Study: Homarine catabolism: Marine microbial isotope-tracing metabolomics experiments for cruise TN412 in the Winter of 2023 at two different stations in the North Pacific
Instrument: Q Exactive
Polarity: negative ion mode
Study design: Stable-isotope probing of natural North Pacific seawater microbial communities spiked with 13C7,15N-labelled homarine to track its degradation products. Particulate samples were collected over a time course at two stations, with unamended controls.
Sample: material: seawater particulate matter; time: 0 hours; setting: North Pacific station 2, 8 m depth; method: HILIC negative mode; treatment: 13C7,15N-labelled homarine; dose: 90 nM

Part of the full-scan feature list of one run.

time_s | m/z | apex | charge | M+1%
330 | 665.780 | 5.0e4 | - | -
330 | 110.024 | 4.5e4 | - | -
331 | 149.046 | 2.3e5 | - | -
331 | 213.089 | 1.5e5 | - | -
331 | 225.089 | 1.2e5 | - | -
331 | 174.067 | 1.1e5 | - | -
331 | 152.046 | 1.1e5 | - | -
331 | 183.067 | 1.0e5 | - | -
331 | 176.082 | 9.7e4 | - | -
331 | 79.029 | 9.1e4 | - | -
331 | 127.050 | 8.1e4 | - | -
331 | 196.062 | 7.3e4 | - | -
331 | 199.073 | 7.2e4 | - | -
331 | 193.073 | 7.0e4 | - | -
331 | 211.073 | 7.0e4 | - | -
331 | 243.100 | 6.6e4 | - | -
331 | 227.105 | 6.4e4 | - | -
331 | 150.030 | 6.1e4 | - | -
331 | 237.089 | 5.9e4 | - | -
331 | 85.040 | 5.8e4 | - | -
331 | 76.003 | 5.6e4 | - | -
331 | 179.057 | 5.1e4 | - | -
331 | 94.003 | 4.9e4 | - | -
331 | 176.094 | 4.7e4 | - | -
331 | 110.071 | 4.2e4 | - | -
331 | 172.051 | 3.8e4 | - | -
332 | 144.974 | 1.8e5 | - | -
332 | 84.008 | 8.8e4 | - | -
332 | 283.638 | 4.8e4 | - | -
333 | 214.081 | 1.3e5 | - | -
333 | 109.051 | 8.1e4 | - | -
333 | 119.035 | 6.7e4 | - | -
333 | 125.071 | 6.1e4 | - | -
333 | 155.035 | 6.0e4 | - | -
333 | 151.070 | 4.6e4 | - | -
334 | 212.132 | 5.1e4 | - | -
336 | 191.057 | 5.7e4 | - | -
337 | 76.987 | 3.1e5 | - | -
337 | 125.035 | 1.6e5 | - | -
337 | 115.050 | 5.5e4 | - | -
337 | 312.915 | 4.4e4 | - | -
337 | 148.112 | 4.4e4 | - | -
337 | 87.008 | 4.2e4 | - | -
338 | 137.071 | 5.5e4 | - | -
339 | 61.005 | 5.4e4 | - | -
340 | 73.028 | 2.4e5 | - | -
340 | 61.027 | 7.2e4 | - | -
343 | 199.170 | 5.2e4 | - | -
344 | 61.017 | 2.3e5 | - | -
345 | 76.987 | 3.2e5 | - | -
345 | 113.035 | 9.3e4 | - | -
346 | 97.040 | 2.3e5 | - | -
346 | 108.019 | 2.0e5 | - | -
346 | 69.008 | 1.8e5 | - | -
346 | 125.035 | 1.6e5 | - | -
346 | 76.003 | 6.0e4 | - | -
346 | 147.030 | 5.7e4 | - | -
346 | 152.082 | 5.0e4 | - | -
346 | 226.946 | 4.6e4 | - | -
346 | 159.031 | 4.5e4 | - | -
346 | 176.057 | 4.5e4 | - | -
347 | 122.035 | 3.8e5 | - | -
347 | 86.024 | 3.3e5 | - | -
347 | 95.024 | 3.2e5 | - | -
347 | 134.071 | 2.4e5 | - | -
347 | 98.024 | 1.5e5 | - | -
347 | 214.081 | 1.5e5 | - | -
347 | 62.984 | 1.4e5 | - | -
347 | 107.037 | 1.3e5 | - | -
347 | 165.077 | 1.3e5 | - | -
347 | 164.082 | 1.2e5 | - | -
347 | 84.019 | 1.2e5 | - | -
347 | 94.040 | 1.1e5 | - | -
347 | 100.039 | 9.3e4 | - | -
347 | 119.035 | 8.9e4 | - | -
347 | 243.100 | 8.8e4 | - | -
347 | 125.071 | 8.6e4 | - | -
347 | 94.004 | 7.6e4 | - | -
347 | 85.040 | 6.2e4 | - | -
347 | 211.073 | 5.9e4 | - | -
347 | 218.105 | 5.7e4 | - | -
347 | 178.061 | 5.6e4 | - | -
347 | 313.910 | 5.5e4 | - | -
347 | 272.922 | 5.1e4 | - | -
347 | 96.044 | 4.8e4 | - | -
347 | 197.083 | 4.4e4 | - | -
348 | 63.991 | 2.1e5 | - | -
348 | 230.105 | 6.2e4 | - | -
349 | 96.056 | 3.2e5 | - | -
349 | 164.065 | 6.5e4 | - | -
349 | 149.082 | 6.2e4 | - | -
349 | 114.935 | 5.4e4 | - | -
349 | 143.035 | 5.0e4 | - | -
349 | 110.024 | 5.0e4 | - | -
349 | 179.093 | 4.2e4 | - | -
349 | 172.051 | 4.1e4 | - | -
349 | 177.077 | 2.6e5 | - | -
349 | 61.017 | 2.2e5 | - | -
349 | 198.078 | 1.8e5 | - | -
349 | 189.078 | 1.8e5 | - | -
349 | 119.060 | 1.3e5 | - | -
349 | 119.024 | 1.2e5 | - | -
349 | 213.089 | 1.1e5 | - | -
349 | 104.024 | 1.0e5 | - | -
349 | 227.105 | 5.1e4 | - | -
349 | 99.055 | 4.7e4 | - | -
349 | 103.029 | 4.1e4 | - | -
349 | 149.054 | 4.0e4 | - | -
350 | 200.094 | 1.3e5 | - | -
350 | 156.056 | 1.0e5 | - | -
350 | 95.060 | 9.2e4 | - | -
350 | 164.046 | 7.9e4 | - | -
350 | 379.881 | 7.8e4 | - | -
350 | 96.008 | 7.1e4 | - | -
350 | 61.004 | 6.3e4 | - | -
350 | 61.978 | 5.7e4 | - | -
351 | 175.062 | 2.6e5 | - | -
351 | 93.008 | 2.1e5 | - | -
351 | 61.115 | 1.6e5 | - | -
351 | 160.062 | 1.5e5 | - | -
351 | 190.073 | 1.4e5 | - | -
351 | 184.062 | 1.2e5 | - | -
351 | 158.046 | 1.0e5 | - | -
351 | 108.039 | 7.8e4 | - | -
351 | 241.084 | 7.0e4 | - | -
351 | 205.073 | 6.7e4 | - | -
351 | 179.057 | 6.6e4 | - | -
351 | 119.048 | 6.5e4 | - | -
351 | 155.035 | 6.4e4 | - | -
351 | 158.054 | 5.0e4 | - | -
351 | 112.039 | 5.0e4 | - | -
351 | 151.050 | 4.8e4 | - | -
351 | 255.100 | 4.8e4 | - | -
351 | 107.060 | 4.7e4 | - | -
351 | 252.101 | 4.0e4 | - | -
352 | 101.980 | 6.5e4 | - | -
352 | 115.039 | 5.5e4 | - | -
356 | 473.283 | 4.8e4 | - | -
359 | 612.797 | 1.2e5 | - | -
359 | 114.935 | 5.7e4 | - | -
359 | 718.761 | 5.3e4 | - | -
359 | 559.814 | 4.8e4 | - | -
360 | 61.004 | 6.5e4 | - | -
360 | 293.176 | 6.1e4 | - | -
360 | 112.039 | 4.2e4 | - | -
360 | 230.105 | 4.1e4 | - | -
361 | 249.970 | 1.2e5 | - | -
361 | 93.045 | 5.2e4 | - | -
361 | 169.051 | 4.1e4 | - | -
362 | 166.061 | 6.3e4 | - | -
362 | 147.030 | 5.5e4 | - | -
362 | 150.030 | 5.3e4 | - | -
362 | 132.019 | 5.2e4 | - | -
362 | 139.050 | 5.1e4 | - | -
362 | 193.073 | 4.7e4 | - | -
362 | 143.035 | 4.5e4 | - | -
362 | 191.057 | 4.1e4 | - | -
365 | 135.970 | 6.1e4 | - | -
365 | 473.283 | 4.0e4 | - | -
366 | 61.017 | 2.3e5 | - | -
366 | 152.038 | 7.9e4 | - | -
367 | 61.017 | 3.4e5 | - | -
367 | 211.912 | 6.7e4 | - | -
367 | 171.138 | 4.9e4 | - | -
367 | 337.906 | 3.9e4 | - | -
369 | 61.027 | 5.6e4 | - | -
369 | 238.127 | 5.3e4 | - | -
369 | 61.009 | 3.9e4 | - | -
370 | 112.984 | 4.0e4 | - | -
371 | 138.066 | 2.1e5 | - | -
371 | 169.051 | 4.2e4 | - | -
372 | 61.004 | 5.4e4 | - | -
374 | 61.002 | 1.5e5 | - | -
375 | 91.039 | 1.4e5 | - | -
378 | 235.121 | 9.2e4 | - | -
378 | 61.036 | 6.9e4 | - | -
378 | 77.968 | 4.7e4 | - | -
378 | 281.997 | 4.7e4 | - | -
378 | 473.283 | 4.6e4 | - | -
378 | 221.154 | 4.1e4 | - | -
379 | 210.059 | 1.0e5 | - | -
379 | 72.008 | 5.7e4 | - | -
379 | 212.876 | 4.0e4 | - | -
379 | 321.990 | 3.9e4 | - | -
380 | 63.999 | 8.0e4 | - | -
380 | 138.030 | 4.4e4 | - | -
381 | 92.049 | 1.2e5 | - | -
381 | 337.906 | 5.7e4 | - | -
381 | 387.962 | 4.5e4 | - | -
382 | 238.128 | 4.5e4 | - | -
382 | 114.935 | 4.4e4 | - | -
382 | 93.019 | 4.0e4 | - | -
383 | 136.039 | 1.5e5 | - | -
383 | 148.112 | 5.7e4 | - | -
383 | 283.630 | 4.0e4 | - | -
384 | 172.007 | 6.6e4 | - | -
384 | 293.176 | 5.1e4 | - | -
384 | 61.027 | 7.2e4 | - | -
388 | 61.002 | 1.8e5 | - | -
388 | 144.056 | 1.7e5 | - | -
